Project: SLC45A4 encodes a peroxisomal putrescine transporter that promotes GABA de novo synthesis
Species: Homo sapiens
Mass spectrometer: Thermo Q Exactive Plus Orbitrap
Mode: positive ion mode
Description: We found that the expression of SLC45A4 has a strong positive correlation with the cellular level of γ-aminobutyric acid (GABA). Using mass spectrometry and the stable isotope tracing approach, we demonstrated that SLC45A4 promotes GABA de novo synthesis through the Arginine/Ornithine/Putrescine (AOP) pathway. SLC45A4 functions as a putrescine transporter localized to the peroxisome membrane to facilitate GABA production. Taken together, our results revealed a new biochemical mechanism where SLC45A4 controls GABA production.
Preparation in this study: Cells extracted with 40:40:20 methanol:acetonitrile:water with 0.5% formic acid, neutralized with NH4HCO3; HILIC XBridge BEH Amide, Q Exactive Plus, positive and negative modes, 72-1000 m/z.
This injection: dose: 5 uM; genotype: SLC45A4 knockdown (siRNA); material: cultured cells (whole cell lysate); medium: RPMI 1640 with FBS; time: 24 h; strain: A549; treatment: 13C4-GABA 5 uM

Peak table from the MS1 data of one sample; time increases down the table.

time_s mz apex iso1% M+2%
425 218.033 1.3e5 - -
425 338.967 9.4e4 - -
425 143.995 9.0e4 - -
425 373.016 8.5e4 - -
425 357.038 7.1e4 - -
425 226.072 6.1e4 - -
425 339.017 5.0e4 - -
425 489.067 4.9e4 - -
425 473.090 4.3e4 - -
425 214.987 4.0e4 - -
425 281.029 3.4e4 - -
425 202.056 9.9e4 - -
425 404.993 4.3e4 - -
425 571.931 3.7e4 - -
425 379.994 3.3e4 - -
426 407.064 5.9e4 - -
426 177.007 5.7e4 - -
426 554.905 5.2e4 - -
426 206.077 2.2e5 - -
426 196.154 1.4e5 - -
427 199.039 1.3e5 - -
427 243.083 3.0e4 - -
427 278.955 3.0e4 - -
427 197.121 4.6e4 - -
427 166.107 3.8e4 - -
427 217.118 3.0e4 - -
428 87.092 7.5e4 - -
428 196.619 2.4e5 - -
428 140.107 3.2e4 - -
428 296.243 3.1e4 - -
429 273.253 4.8e4 - -
429 169.133 3.2e4 - -
430 407.283 1.7e5 - -
430 181.133 3.6e4 - -
430 416.373 7.1e4 - -
430 262.165 3.7e4 - -
430 329.243 3.5e4 - -
431 149.013 3.8e4 - -
431 89.071 1.1e5 - -
433 125.071 6.9e4 - -
433 431.384 1.4e5 - -
433 194.117 9.5e4 - -
433 134.081 4.4e4 - -
433 186.112 3.9e4 - -
433 136.091 2.1e5 - -
433 135.085 4.9e4 - -
434 388.211 2.0e5 26 -
434 200.201 1.0e5 - -
434 361.184 8.7e4 - -
434 437.345 3.3e4 - -
434 322.186 1.6e5 - -
434 301.212 3.6e4 - -
434 102.055 7.2e4 - -
435 315.122 8.3e4 - -
435 432.387 3.8e4 - -
435 144.102 3.7e4 - -
435 156.102 4.7e4 - -
435 122.096 3.9e4 - -
436 187.107 4.9e4 - -
436 167.106 3.6e4 - -
436 200.128 5.8e4 - -
436 149.060 1.6e5 - -
437 74.061 8.7e4 - -
437 371.315 6.6e4 - -
437 265.955 3.8e4 - -
437 117.066 3.6e4 - -
437 80.948 3.3e4 - -
437 284.185 1.8e5 - -
437 436.342 1.1e5 - -
437 141.066 4.0e4 - -
437 229.199 3.6e4 - -
437 165.091 3.1e4 - -
438 209.153 3.2e4 - -
438 332.149 1.6e5 - -
438 226.180 1.2e5 - -
438 362.225 1.1e5 - -
438 278.955 3.1e4 - -
438 164.029 6.4e4 - -
438 324.216 5.0e4 - -
439 228.195 2.2e5 - -
439 277.128 2.1e5 - -
439 184.889 4.3e4 - -
439 234.170 3.8e4 - -
440 244.190 8.8e4 - -
440 247.057 8.4e4 - -
441 269.039 3.3e4 - -
442 147.080 4.0e4 - -
442 184.133 3.1e4 - -
442 265.018 1.1e5 - -
442 157.049 4.1e4 - -
442 347.021 3.7e4 - -
443 338.341 4.2e4 - -
443 142.948 3.1e4 - -
443 162.907 1.1e5 - -
443 315.044 4.0e4 - -
443 162.999 3.0e4 - -
444 205.010 1.1e5 - -
444 228.971 4.3e4 - -
444 232.169 3.8e4 - -
444 166.086 5.0e4 - -
444 320.988 4.2e4 - -
444 194.102 3.3e4 - -
445 183.015 1.7e5 - -
445 154.645 7.5e4 - -
445 362.999 6.7e4 - -
445 359.019 3.2e4 - -
445 374.996 3.1e4 - -
445 280.996 2.3e5 - -
445 240.019 1.6e5 - -
445 195.624 1.5e5 - -
445 107.967 1.5e5 - -
445 175.119 1.1e5 - -
445 399.177 5.1e4 - -
445 365.036 3.5e4 - -
445 223.024 3.4e4 - -
445 205.068 4.4e4 - -
445 283.970 3.6e4 - -
445 478.323 3.4e4 - -
445 207.984 3.1e4 - -
445 424.282 3.1e4 - -
446 123.007 2.8e5 - -
446 196.619 1.3e5 18 -
446 283.033 6.9e4 - -
446 397.165 5.0e4 - -
446 224.042 8.9e4 - -
447 239.665 8.8e4 - -
447 299.010 8.6e4 - -
447 168.656 6.9e4 - -
447 198.993 7.8e4 - -
447 174.087 3.3e4 - -
447 76.040 1.2e5 - -
447 78.040 3.6e4 - -
448 379.251 1.6e5 - -
448 219.174 7.3e4 - -
449 72.045 3.9e4 - -
449 450.269 3.8e4 - -
449 333.152 3.7e4 - -
450 251.031 9.9e4 - -
450 210.005 5.9e4 - -
450 252.180 3.5e4 - -
450 134.019 5.8e4 - -
450 310.022 3.9e4 - -
450 138.091 3.3e4 - -
451 216.022 5.1e4 - -
451 188.023 4.4e4 - -
452 229.049 6.4e4 - -
452 173.092 3.8e4 - -
452 235.054 3.3e4 - -
453 292.008 8.1e4 - -
456 356.982 4.5e4 - -
458 184.003 4.7e4 - -
458 263.985 3.1e4 - -
459 341.005 4.1e4 - -
460 224.979 4.6e4 - -
461 136.078 1.9e5 - -
461 338.967 5.3e4 - -
461 265.956 4.4e4 - -
461 247.004 1.2e5 - -
461 426.987 3.7e4 - -
461 278.955 3.3e4 - -
464 229.154 4.2e4 - -
464 283.043 3.9e4 - -
464 344.227 3.2e4 - -
465 356.054 9.8e4 - -
465 280.068 1.0e5 - -
465 388.341 4.7e4 - -
465 273.045 4.7e4 - -
466 89.076 1.4e5 - -
466 220.047 4.5e4 - -
466 342.238 3.3e4 - -
466 249.169 3.0e4 - -
466 258.074 1.5e5 - -
466 191.040 1.4e5 - -
466 267.026 3.8e4 - -
466 185.117 3.3e4 - -
466 422.289 3.0e4 - -
466 218.113 2.4e5 - -
466 134.066 1.9e5 - -
466 406.131 1.1e5 - -
466 195.624 7.5e4 - -
466 449.127 5.4e4 - -
466 340.077 4.2e4 - -
466 251.047 3.4e4 - -
466 133.101 3.3e4 - -
466 296.206 3.0e4 - -
467 445.383 4.3e4 - -
467 274.101 8.0e4 - -
467 178.122 5.0e4 - -
467 154.041 4.2e4 - -
467 228.159 3.6e4 - -
467 422.105 3.3e4 - -
467 114.055 3.1e4 - -
467 240.095 1.9e5 - -
467 372.135 8.6e4 - -
467 199.069 8.0e4 - -
467 381.253 5.5e4 - -
467 172.169 3.7e4 - -
467 208.154 3.5e4 - -
467 306.263 3.3e4 - -
467 226.049 3.2e4 - -
